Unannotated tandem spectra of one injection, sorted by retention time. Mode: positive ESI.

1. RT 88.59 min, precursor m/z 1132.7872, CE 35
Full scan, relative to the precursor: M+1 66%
strong (>30%): 555.414 627.829 818.272 969.530 985.695 1026.515 1093.706
medium (5-30%): 996.242

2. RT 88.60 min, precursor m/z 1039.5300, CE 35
strong (>30%): 502.424 520.358
medium (5-30%): 534.508 623.287
weak (<5%): 443.366 980.611

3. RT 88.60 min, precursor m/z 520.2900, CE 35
strong (>30%): 502.520
medium (5-30%): 183.998

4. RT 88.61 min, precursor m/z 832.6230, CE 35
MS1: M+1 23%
strong (>30%): 496.455
medium (5-30%): 419.512
weak (<5%): 337.390 340.324 421.517 437.373 497.199 752.354 814.859

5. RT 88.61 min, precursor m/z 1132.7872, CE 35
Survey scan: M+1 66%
strong (>30%): 655.536 681.141 1085.099 1102.558 1116.795
medium (5-30%): 967.749 1097.466

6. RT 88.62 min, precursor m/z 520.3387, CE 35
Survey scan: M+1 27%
strong (>30%): 503.496 504.537
medium (5-30%): 184.033 185.066 502.838
weak (<5%): 185.989

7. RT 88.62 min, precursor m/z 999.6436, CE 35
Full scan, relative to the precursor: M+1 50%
strong (>30%): 318.768 835.090 935.659 967.606 969.496 982.550

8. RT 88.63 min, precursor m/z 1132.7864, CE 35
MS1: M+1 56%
strong (>30%): 777.765 958.796

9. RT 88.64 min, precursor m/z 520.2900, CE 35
strong (>30%): 502.424
medium (5-30%): 184.045

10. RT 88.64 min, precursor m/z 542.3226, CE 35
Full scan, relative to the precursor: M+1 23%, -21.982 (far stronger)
strong (>30%): 483.362
weak (<5%): 373.653 493.034 523.782

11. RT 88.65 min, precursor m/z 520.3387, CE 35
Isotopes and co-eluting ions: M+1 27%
strong (>30%): 503.449
medium (5-30%): 183.993 504.399
weak (<5%): 185.118

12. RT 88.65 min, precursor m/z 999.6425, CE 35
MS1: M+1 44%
strong (>30%): 422.330 490.017 704.122 725.806 733.610 857.213 870.434
medium (5-30%): 981.845

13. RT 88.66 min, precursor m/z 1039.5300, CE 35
strong (>30%): 502.473 520.385
medium (5-30%): 534.466 623.355
weak (<5%): 980.705 1021.042

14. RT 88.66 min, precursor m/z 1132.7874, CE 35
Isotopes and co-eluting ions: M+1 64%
strong (>30%): 689.618 731.751
medium (5-30%): 389.532

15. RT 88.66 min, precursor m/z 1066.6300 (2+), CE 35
strong (>30%): 1873.988 1910.489 1963.076 1978.255 1980.453 1994.017
medium (5-30%): 1764.589 1864.988 1877.325 1888.007 1904.659 1912.428 1944.888 1953.808 1956.095 1970.238 1976.309 1998.375

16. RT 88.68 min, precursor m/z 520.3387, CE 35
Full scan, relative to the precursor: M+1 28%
strong (>30%): 502.423
medium (5-30%): 183.996

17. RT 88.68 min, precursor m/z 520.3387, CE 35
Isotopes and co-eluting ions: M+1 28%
strong (>30%): 503.398
medium (5-30%): 184.023 504.434
weak (<5%): 185.107

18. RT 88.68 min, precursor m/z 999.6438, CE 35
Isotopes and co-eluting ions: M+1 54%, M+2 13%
strong (>30%): 398.312 506.217 589.560 787.442 874.394 967.335

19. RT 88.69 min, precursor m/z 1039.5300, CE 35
strong (>30%): 502.484 520.363
medium (5-30%): 534.426 623.224
weak (<5%): 980.624

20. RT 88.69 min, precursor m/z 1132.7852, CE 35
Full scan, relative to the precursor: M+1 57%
strong (>30%): 1097.956 1115.969

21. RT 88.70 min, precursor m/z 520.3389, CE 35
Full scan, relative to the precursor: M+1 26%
strong (>30%): 502.515
medium (5-30%): 183.992

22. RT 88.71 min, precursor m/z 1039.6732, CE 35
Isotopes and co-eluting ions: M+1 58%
strong (>30%): 502.435 520.411
medium (5-30%): 503.544 521.431 534.397 623.331
weak (<5%): 535.524 624.510 980.810

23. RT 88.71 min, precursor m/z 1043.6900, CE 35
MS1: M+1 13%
strong (>30%): 520.486 521.489 522.460 523.483
medium (5-30%): 502.412 503.444 504.593 505.506 506.492 524.501 535.381 536.555 537.458 624.182 625.372 626.422 983.765 1025.558

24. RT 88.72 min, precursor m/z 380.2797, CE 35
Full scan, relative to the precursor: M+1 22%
strong (>30%): 119.977 244.260 261.214 262.278 362.791
medium (5-30%): 121.028 164.107 174.095 182.036 258.235 259.080 272.912 284.306 325.177 335.114 337.283 345.362 372.285

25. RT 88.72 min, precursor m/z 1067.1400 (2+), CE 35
strong (>30%): 1819.694 1885.118 1992.550 1994.374
medium (5-30%): 1612.623 1903.511 1952.251 1959.140 1962.857 1966.060 1976.809 1982.910 1984.879 1985.928 1991.686 1995.514 1997.459 1998.477

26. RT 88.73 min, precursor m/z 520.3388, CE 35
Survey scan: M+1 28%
strong (>30%): 502.440
medium (5-30%): 183.974

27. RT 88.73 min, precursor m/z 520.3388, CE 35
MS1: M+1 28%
strong (>30%): 502.451 503.430
medium (5-30%): 184.013
weak (<5%): 185.028

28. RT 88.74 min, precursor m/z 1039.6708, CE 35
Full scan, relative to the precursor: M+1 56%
strong (>30%): 502.439 520.395 521.387
medium (5-30%): 503.447 534.503 623.327
weak (<5%): 535.546 624.266 981.792 1021.425

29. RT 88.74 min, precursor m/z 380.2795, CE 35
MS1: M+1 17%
strong (>30%): 244.109 261.263 262.290 363.384
medium (5-30%): 119.940 177.831 199.235 299.295 311.380 335.236 337.348
weak (<5%): 120.918 188.047 272.160 297.680 301.161 325.290 338.959

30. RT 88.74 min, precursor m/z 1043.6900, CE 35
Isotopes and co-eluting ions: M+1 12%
strong (>30%): 502.822 504.356 520.271 521.342 522.394 523.352
medium (5-30%): 392.061 503.540 505.490 506.523 524.382 537.428 625.739 684.633 701.893 715.287 815.228 1025.314

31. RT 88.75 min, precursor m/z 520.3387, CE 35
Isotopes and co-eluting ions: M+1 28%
strong (>30%): 502.416 503.417
medium (5-30%): 184.048
weak (<5%): 185.034

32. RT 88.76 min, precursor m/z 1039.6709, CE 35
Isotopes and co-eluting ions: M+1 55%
strong (>30%): 502.381 520.373
medium (5-30%): 521.392 534.384 623.354
weak (<5%): 503.491 535.463 624.434 980.791 1021.679

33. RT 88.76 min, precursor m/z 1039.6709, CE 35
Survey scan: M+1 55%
strong (>30%): 503.435 520.403 521.370 522.459
medium (5-30%): 502.433 504.483 623.303 624.328
weak (<5%): 443.300 534.526 535.550 536.369 625.366 981.662 982.726 1023.455

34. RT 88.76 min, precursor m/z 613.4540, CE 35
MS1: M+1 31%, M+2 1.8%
strong (>30%): 426.251
medium (5-30%): 398.323 412.282 443.332
weak (<5%): 327.406 384.350 429.118 440.300 553.401 595.123

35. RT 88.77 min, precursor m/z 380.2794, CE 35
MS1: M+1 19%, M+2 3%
strong (>30%): 261.234 262.285 363.305
medium (5-30%): 120.027 120.908 160.017 243.897 259.106 273.216 279.204 301.133 311.314 335.372
weak (<5%): 296.093 300.147 317.375 325.190 337.231

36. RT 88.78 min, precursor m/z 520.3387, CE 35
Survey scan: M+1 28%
strong (>30%): 502.429 503.497
medium (5-30%): 184.021
weak (<5%): 185.013

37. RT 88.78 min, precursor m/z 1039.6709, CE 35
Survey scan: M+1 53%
strong (>30%): 502.427 503.458 520.401 521.400
medium (5-30%): 522.436 534.451 535.455 623.231 624.321
weak (<5%): 444.460 504.419 536.476 625.446 981.620 982.699 1022.681

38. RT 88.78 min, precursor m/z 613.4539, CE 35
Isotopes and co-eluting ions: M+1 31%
strong (>30%): 426.256
medium (5-30%): 398.258 412.288
weak (<5%): 314.169 384.328 429.318 440.219 443.383 445.181 595.385

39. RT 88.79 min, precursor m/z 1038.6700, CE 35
strong (>30%): 370.970 554.495 661.141 810.576 824.701

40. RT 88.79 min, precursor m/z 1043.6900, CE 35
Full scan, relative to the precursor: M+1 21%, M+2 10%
strong (>30%): 521.393 522.421 523.439
medium (5-30%): 502.545 503.923 504.668 505.514 520.352 524.459 535.404 536.580 624.365 984.382 1025.708
weak (<5%): 506.498 537.468 626.256 995.587

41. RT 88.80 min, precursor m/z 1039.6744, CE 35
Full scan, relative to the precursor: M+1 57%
strong (>30%): 502.444 520.397
medium (5-30%): 534.432 623.373
weak (<5%): 443.447 685.463 686.479 980.829 1020.523 1021.609

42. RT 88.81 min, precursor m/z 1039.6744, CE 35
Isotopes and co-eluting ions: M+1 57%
strong (>30%): 503.418 520.373 521.366
medium (5-30%): 502.441 504.519 522.363 534.426 535.501 623.336 624.343
weak (<5%): 536.403 625.345 981.707 1022.651

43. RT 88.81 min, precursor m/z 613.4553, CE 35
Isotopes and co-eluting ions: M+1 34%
strong (>30%): 426.267
medium (5-30%): 398.273 412.251 443.351
weak (<5%): 313.230 384.218 429.220 595.249

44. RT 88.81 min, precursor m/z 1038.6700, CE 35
strong (>30%): 580.547 685.543 907.580 923.791 1020.882
medium (5-30%): 336.146 423.197 467.251 530.255 562.401 598.620 679.520 697.222 766.470 810.711 812.437 871.641 1020.271

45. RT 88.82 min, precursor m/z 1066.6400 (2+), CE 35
strong (>30%): 1722.499 1872.621 1931.719 1945.199 1948.618 1954.689 1960.390 1996.660 1998.090
medium (5-30%): 1810.677 1887.008 1917.357 1932.406 1946.149 1951.485 1952.757 1958.651 1982.461

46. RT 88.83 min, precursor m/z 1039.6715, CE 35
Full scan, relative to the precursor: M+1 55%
strong (>30%): 502.405 520.406
medium (5-30%): 623.398
weak (<5%): 443.115 534.530 685.528 686.413 907.660 980.519 1020.631

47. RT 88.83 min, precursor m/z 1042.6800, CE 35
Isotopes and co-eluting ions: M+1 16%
strong (>30%): 503.543 504.494 520.413 521.418 522.446
medium (5-30%): 502.408 523.442 534.386 535.463 623.443 624.416 625.284
weak (<5%): 505.404 519.753 536.532 538.444 983.421 1024.292

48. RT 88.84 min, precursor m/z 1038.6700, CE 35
strong (>30%): 587.155 685.658 905.718 907.607 935.827

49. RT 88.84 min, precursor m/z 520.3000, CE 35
strong (>30%): 502.466
medium (5-30%): 183.997

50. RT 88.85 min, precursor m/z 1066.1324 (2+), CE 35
strong (>30%): 1902.778 1919.683 1933.651 1944.040 1987.732 1988.668 1997.711
medium (5-30%): 1039.356 1923.229 1940.094 1950.999 1962.481 1967.990 1975.445 1978.869 1989.990 1991.119 1999.650

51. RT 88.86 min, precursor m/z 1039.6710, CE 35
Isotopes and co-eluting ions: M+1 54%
strong (>30%): 502.432 520.370
medium (5-30%): 534.449 623.293 685.506 1020.629
weak (<5%): 580.174 686.747 810.589 907.476 980.553 1002.574 1021.601

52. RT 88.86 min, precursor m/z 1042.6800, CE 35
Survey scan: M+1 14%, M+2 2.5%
strong (>30%): 503.497 504.422 520.390 521.367 522.410 523.410
medium (5-30%): 502.503 505.562 535.607 624.369 625.309 983.964
weak (<5%): 534.398 536.572 626.344 687.326 1024.331 1033.544

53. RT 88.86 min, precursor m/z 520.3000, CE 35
strong (>30%): 502.464
medium (5-30%): 184.029

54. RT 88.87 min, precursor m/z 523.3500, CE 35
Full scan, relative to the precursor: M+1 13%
strong (>30%): 504.550 505.527
medium (5-30%): 184.075 185.103 186.123
weak (<5%): 187.174 446.366 502.592 507.501

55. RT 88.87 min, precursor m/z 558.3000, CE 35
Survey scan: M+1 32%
strong (>30%): 499.415
medium (5-30%): 363.280 548.654
weak (<5%): 198.146 547.534

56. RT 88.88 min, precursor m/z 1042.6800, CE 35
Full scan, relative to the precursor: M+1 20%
strong (>30%): 503.386 520.381 521.430 522.503
medium (5-30%): 502.432 504.461 505.445 523.481 535.513 624.374 625.501
weak (<5%): 534.732 536.614 537.465 623.457 626.462 978.650 999.122

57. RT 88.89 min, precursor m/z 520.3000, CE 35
strong (>30%): 502.416
medium (5-30%): 184.087

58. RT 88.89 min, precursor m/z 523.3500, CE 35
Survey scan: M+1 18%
strong (>30%): 504.489 505.399
medium (5-30%): 184.128 185.069 186.080 503.577
weak (<5%): 187.198 339.162 502.491

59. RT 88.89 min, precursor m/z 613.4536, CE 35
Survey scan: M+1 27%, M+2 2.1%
strong (>30%): 413.233 426.227 427.341
medium (5-30%): 245.012 257.247 370.307 385.375 412.330 430.201 441.188 444.372 457.336 483.255 577.690 583.088 596.100
weak (<5%): 564.871 567.764

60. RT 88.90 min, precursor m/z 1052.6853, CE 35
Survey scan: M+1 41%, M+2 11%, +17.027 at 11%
strong (>30%): 685.481 921.485 1034.479
medium (5-30%): 441.400 463.320 554.403 594.348 612.175 667.498 725.560 762.426 806.757 808.379 824.466 903.277 939.742 1006.791 1016.717

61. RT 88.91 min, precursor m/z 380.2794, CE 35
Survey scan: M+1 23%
strong (>30%): 261.297 362.388
medium (5-30%): 119.920 163.016 243.194 286.211 324.240 334.348 336.262 344.351
weak (<5%): 177.204 240.104 258.200 270.067 272.205 279.189 310.203 338.217

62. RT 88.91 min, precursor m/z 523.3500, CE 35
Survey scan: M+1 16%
strong (>30%): 504.574 505.538
medium (5-30%): 184.003 186.153 503.436
weak (<5%): 185.090 502.500

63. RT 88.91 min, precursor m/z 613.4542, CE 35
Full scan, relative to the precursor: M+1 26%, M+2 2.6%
strong (>30%): 245.187 412.325 413.329 426.254 427.227 444.134 595.918
medium (5-30%): 370.134 385.271 399.472 440.293 443.090 483.379 532.422
weak (<5%): 437.337 441.211 596.526 597.287

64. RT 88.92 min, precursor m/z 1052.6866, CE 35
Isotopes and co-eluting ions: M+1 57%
strong (>30%): 594.394 685.480 903.543 921.481 1034.661
medium (5-30%): 423.219 441.237 463.151 522.314 612.531 675.398 693.452 806.058 824.711 840.816 919.523 937.771 1016.738

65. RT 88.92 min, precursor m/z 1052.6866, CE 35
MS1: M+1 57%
strong (>30%): 685.595 686.599 922.595 1035.600
medium (5-30%): 594.546 595.373 668.379 693.261 807.686 825.320 894.200 904.283 921.517 938.488 939.644 940.685 1017.740 1025.585

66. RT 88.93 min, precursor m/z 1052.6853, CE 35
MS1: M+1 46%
strong (>30%): 685.411 921.509 1034.648
medium (5-30%): 441.335 481.093 536.486 554.315 594.340 675.204 693.561 808.408 824.415 903.496 939.674 1016.661
weak (<5%): 570.374 576.189 893.164

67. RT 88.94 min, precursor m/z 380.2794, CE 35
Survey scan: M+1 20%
strong (>30%): 119.982 261.300 362.395
medium (5-30%): 243.223 279.346 334.312 336.323
weak (<5%): 177.197 229.986 245.157 263.130 270.160 278.094 284.317 296.046 318.378 324.252 371.668

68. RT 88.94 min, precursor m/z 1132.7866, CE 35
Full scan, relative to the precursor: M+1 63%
strong (>30%): 363.903 576.709 902.563 1114.042
medium (5-30%): 870.516

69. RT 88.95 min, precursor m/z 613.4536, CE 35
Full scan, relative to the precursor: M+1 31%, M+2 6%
strong (>30%): 245.222 370.201 412.213 426.180 427.310 483.217
medium (5-30%): 413.318 440.271 441.372 443.238 482.412 595.883 596.492 597.189
weak (<5%): 241.239 469.506 528.976 578.412

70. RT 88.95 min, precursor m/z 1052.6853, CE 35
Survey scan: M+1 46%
strong (>30%): 685.369 686.514 1034.677 1035.618
medium (5-30%): 350.054 441.342 481.171 577.158 613.316 667.555 668.490 693.402 694.667 708.809 904.531 921.619 922.557 1017.613

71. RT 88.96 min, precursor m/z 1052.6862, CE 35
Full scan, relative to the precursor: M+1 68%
strong (>30%): 685.379 686.446 1035.625
medium (5-30%): 367.782 548.288 594.275 595.320 612.513 650.232 886.610 894.579 904.708 921.647 922.600 940.625 1017.330
weak (<5%): 676.339 903.406

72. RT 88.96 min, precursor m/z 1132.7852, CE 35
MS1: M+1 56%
strong (>30%): 355.985 938.558 951.891 974.922 1002.532 1095.828 1104.863
medium (5-30%): 478.709 585.701 941.178 1019.911

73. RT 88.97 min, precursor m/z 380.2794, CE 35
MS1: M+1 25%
strong (>30%): 119.899 261.299 362.287
medium (5-30%): 243.223 279.293 324.231 334.207 336.337 344.327
weak (<5%): 175.211 177.158 244.059 258.287 282.349 284.184 296.305 298.354 310.118

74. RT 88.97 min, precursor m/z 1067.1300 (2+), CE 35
strong (>30%): 1857.156 1956.334 1980.976 1987.666
medium (5-30%): 1039.617 1093.597 1903.486 1918.687 1923.838 1937.579 1954.401 1961.620 1964.405 1968.132 1974.137 1997.348 1998.664 1999.624

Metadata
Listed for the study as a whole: food metagenome, blank sample
Mass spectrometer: LTQ-FT (Thermo Fisher Scientific)
Run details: food: Natto; organism: food metagenome
Project: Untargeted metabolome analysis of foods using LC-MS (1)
